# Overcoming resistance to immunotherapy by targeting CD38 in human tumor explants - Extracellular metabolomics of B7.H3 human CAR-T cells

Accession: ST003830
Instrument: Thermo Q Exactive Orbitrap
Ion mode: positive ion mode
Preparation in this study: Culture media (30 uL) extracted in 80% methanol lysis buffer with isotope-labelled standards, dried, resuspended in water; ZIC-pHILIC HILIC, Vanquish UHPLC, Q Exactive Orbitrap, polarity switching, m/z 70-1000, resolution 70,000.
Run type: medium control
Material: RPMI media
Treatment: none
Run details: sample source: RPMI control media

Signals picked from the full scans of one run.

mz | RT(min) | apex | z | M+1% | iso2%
166.065 | 8.30 | 4.3e5 | - | - | -
245.077 | 8.30 | 4.1e5 | - | - | -
301.139 | 8.30 | 3.7e5 | - | - | -
210.017 | 8.30 | 3.6e5 | - | - | -
856.041 | 8.30 | 3.6e5 | - | - | -
174.063 | 8.30 | 3.3e5 | - | - | -
166.046 | 8.32 | 1.7e6 | - | - | -
950.711 | 8.32 | 1.7e6 | - | - | -
166.059 | 8.32 | 1.5e6 | - | - | -
457.149 | 8.32 | 5.3e5 | - | - | -
377.141 | 8.32 | 4.2e5 | - | - | -
166.030 | 8.32 | 3.4e5 | - | - | -
171.064 | 8.32 | 3.4e5 | - | - | -
931.590 | 8.32 | 3.4e5 | - | - | -
166.077 | 8.32 | 3.3e5 | - | - | -
330.059 | 8.34 | 1.8e6 | 1 | 13 | -
166.048 | 8.34 | 1.6e6 | - | - | -
300.645 | 8.34 | 6.9e5 | - | - | -
166.063 | 8.34 | 6.4e5 | - | - | -
331.099 | 8.34 | 5.6e5 | - | - | -
166.043 | 8.34 | 4.3e5 | - | - | -
269.111 | 8.34 | 3.3e5 | - | - | -
154.044 | 8.36 | 8.3e5 | - | - | -
167.050 | 8.36 | 5.9e5 | - | - | -
246.082 | 8.36 | 3.6e5 | - | - | -
158.154 | 8.38 | 8.1e5 | - | - | -
309.042 | 8.40 | 3.1e6 | - | - | -
291.640 | 8.40 | 3.1e6 | - | - | -
440.157 | 8.40 | 2.4e6 | 1 | 24 | -
395.133 | 8.40 | 2.0e6 | 1 | 19 | -
229.129 | 8.40 | 1.2e6 | - | - | -
373.151 | 8.40 | 9.7e5 | - | - | -
308.046 | 8.40 | 8.0e5 | - | - | -
408.061 | 8.40 | 7.3e5 | - | - | -
251.039 | 8.40 | 6.6e5 | - | - | -
296.098 | 8.40 | 6.1e5 | - | - | -
384.167 | 8.40 | 5.5e5 | - | - | -
494.152 | 8.40 | 5.4e5 | - | - | -
382.064 | 8.40 | 5.1e5 | - | - | -
387.020 | 8.40 | 4.8e5 | - | - | -
